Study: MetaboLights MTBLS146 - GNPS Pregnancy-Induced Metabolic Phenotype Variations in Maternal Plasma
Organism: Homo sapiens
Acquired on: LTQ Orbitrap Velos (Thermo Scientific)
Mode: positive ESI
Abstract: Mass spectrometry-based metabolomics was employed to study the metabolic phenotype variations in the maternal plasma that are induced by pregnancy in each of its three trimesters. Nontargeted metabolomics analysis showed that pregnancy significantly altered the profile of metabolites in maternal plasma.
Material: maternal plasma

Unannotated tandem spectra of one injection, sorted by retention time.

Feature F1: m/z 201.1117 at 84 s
183.0616	999
129.0579	957
111.0850	314
169.0049	106
147.0821	61
154.9930	55
156.9862	52

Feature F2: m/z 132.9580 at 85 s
88.9522	999
114.9981	154
105.0574	150
87.0613	95
88.0475	73
100.9924	72
97.0213	49

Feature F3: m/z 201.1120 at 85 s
183.1157	999
129.0807	982
111.0866	293
169.0104	108
147.1005	73
154.9938	48
157.0073	43
173.0199	43

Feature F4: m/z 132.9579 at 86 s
89.0153	999
115.0273	133
87.0751	96
101.0485	87
88.0665	66
97.0388	44

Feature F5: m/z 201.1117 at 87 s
129.0635	999
183.0612	992
111.0806	296
168.9852	106
147.0783	60
156.9903	45
155.0013	41

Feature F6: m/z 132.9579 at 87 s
88.9881	999
115.0077	154
105.0664	140
87.0395	120
88.0756	86
101.0033	81
86.1014	61

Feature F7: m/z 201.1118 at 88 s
129.0818	999
183.1205	987
111.1035	303
169.0262	116
147.0703	71
155.0147	65
157.0063	51
101.1263	45

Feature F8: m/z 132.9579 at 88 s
88.9815	999
105.1070	151
87.0762	116
115.0298	115
101.0386	87
88.0524	67
97.0797	49

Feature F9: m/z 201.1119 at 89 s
183.0993	999
129.0898	975
111.0967	308
169.0179	108
147.0794	66
154.9942	61
157.0193	53
101.1367	43

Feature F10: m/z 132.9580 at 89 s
88.9802	999
101.0067	445
115.0042	161
105.0481	126
87.0447	103
86.1196	77
88.0289	69
97.0555	54
91.1004	46

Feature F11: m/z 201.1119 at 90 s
183.1193	999
129.0902	964
111.1269	310
169.0393	103
147.0713	81
155.0179	64
157.0250	50
101.1078	45

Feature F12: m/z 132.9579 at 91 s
101.0515	999
89.0091	230
115.0056	113

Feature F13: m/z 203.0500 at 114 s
143.0424	999
185.1316	638
158.1669	159
159.0050	85
129.9725	74
147.1642	62

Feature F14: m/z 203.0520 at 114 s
143.0496	999
185.1414	499
174.9073	222
113.1028	176
158.0518	48

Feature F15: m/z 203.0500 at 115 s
143.1273	999
158.1372	581
185.0532	567
175.0444	281
161.0889	84
104.0608	83
160.0347	80
158.9271	69
113.0656	55
135.1606	51
129.1329	49
146.1682	45
121.1603	43

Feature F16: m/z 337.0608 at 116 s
203.1147	999
247.1443	943
204.0599	703
279.1823	668
217.1181	650
175.0977	220
233.1259	194
293.1989	124
221.0993	118
291.1146	110
132.0454	77
138.1248	69
275.1517	62
178.0587	44
146.0750	42

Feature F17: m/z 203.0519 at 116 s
158.1150	999
172.0609	711
115.0715	254
143.1004	253
133.1493	245
185.1323	216
175.0403	119
186.2240	62
160.1145	61
172.9023	58
113.0931	56

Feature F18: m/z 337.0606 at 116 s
203.0847	999
247.1233	893
204.0257	717
279.1642	646
217.1115	627
175.0950	217
233.1162	197
221.1034	128
293.1644	115
291.1295	102
132.0271	80
275.1565	74
138.0872	64

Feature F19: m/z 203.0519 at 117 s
172.1220	999
158.1286	902
116.1385	517
133.1714	369
115.1336	255
143.1130	52
185.1524	52

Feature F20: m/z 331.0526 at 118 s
287.1150	999
269.1013	354
225.0616	104
270.8172	45

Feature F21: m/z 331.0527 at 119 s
287.1168	999
269.1357	331
225.1831	150
287.7660	47

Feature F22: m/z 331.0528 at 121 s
287.1232	999
269.1100	215
225.0783	138

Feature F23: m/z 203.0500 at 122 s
143.1047	999
172.0983	886
185.1125	841
116.0720	479
100.0997	413
133.1580	345
175.1944	197
171.0957	163
115.0619	157
186.2389	129
126.1583	104
159.0361	65
130.0666	63
107.0996	59
145.1149	54
159.9981	51
147.1882	44
157.1538	43

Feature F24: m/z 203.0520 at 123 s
185.1770	999
172.1190	739
143.0758	573
114.1462	375
175.1694	300
159.1220	249
159.8762	134
125.1294	113
186.2255	97
115.1123	79
188.0773	71
144.1200	66
123.0166	57

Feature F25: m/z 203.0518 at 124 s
185.1924	999
143.0661	695
158.1982	692
116.1149	637
175.1077	246
130.0445	190
186.1566	187
162.0018	142
160.0814	137
132.9900	133
119.1220	132
159.1695	123
126.1669	121
161.2057	80
96.0351	74
144.1735	63
188.0239	58
139.1375	56

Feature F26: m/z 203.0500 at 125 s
143.1475	999
172.1790	920
185.0527	799
116.1290	562
159.1979	354
175.0819	334
133.1307	288
160.1672	272
115.1284	184
100.0924	169
161.1992	145
113.1187	131
118.0164	114
131.1583	112
114.0984	111
186.1967	102
145.1927	90
147.0568	74

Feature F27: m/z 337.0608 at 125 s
203.0945	999
247.0859	847
204.0187	649
217.0652	616
279.0992	581
175.0659	220
233.0727	190
291.0977	137
221.0679	123
293.1197	110
132.0188	72
275.1068	72
138.0667	67

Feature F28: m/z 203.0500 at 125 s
185.0351	999
143.1790	814
158.0925	624
175.1384	278
171.1897	241
116.1319	202
172.1384	196
160.2099	173
133.1075	134
157.1594	130
186.1481	114
141.0192	98
113.0772	78
188.2031	66
129.1613	65
147.1754	61
118.0843	61
173.0595	59

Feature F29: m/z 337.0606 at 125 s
203.0959	999
247.1308	937
204.0382	696
217.0973	657
279.1477	613
175.0874	220
233.0934	206
291.1316	126
221.0947	114
293.1687	112
132.0187	76
275.1204	75
138.0736	69
178.0049	40

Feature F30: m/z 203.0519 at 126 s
185.1872	999
158.1146	959
143.1621	757
172.1461	507
160.1908	264
175.1639	207
186.2363	141
188.2162	128
171.0932	74
172.9583	54
135.1776	51
113.0492	49
101.0769	48
157.1902	46
121.0210	46
125.0533	41
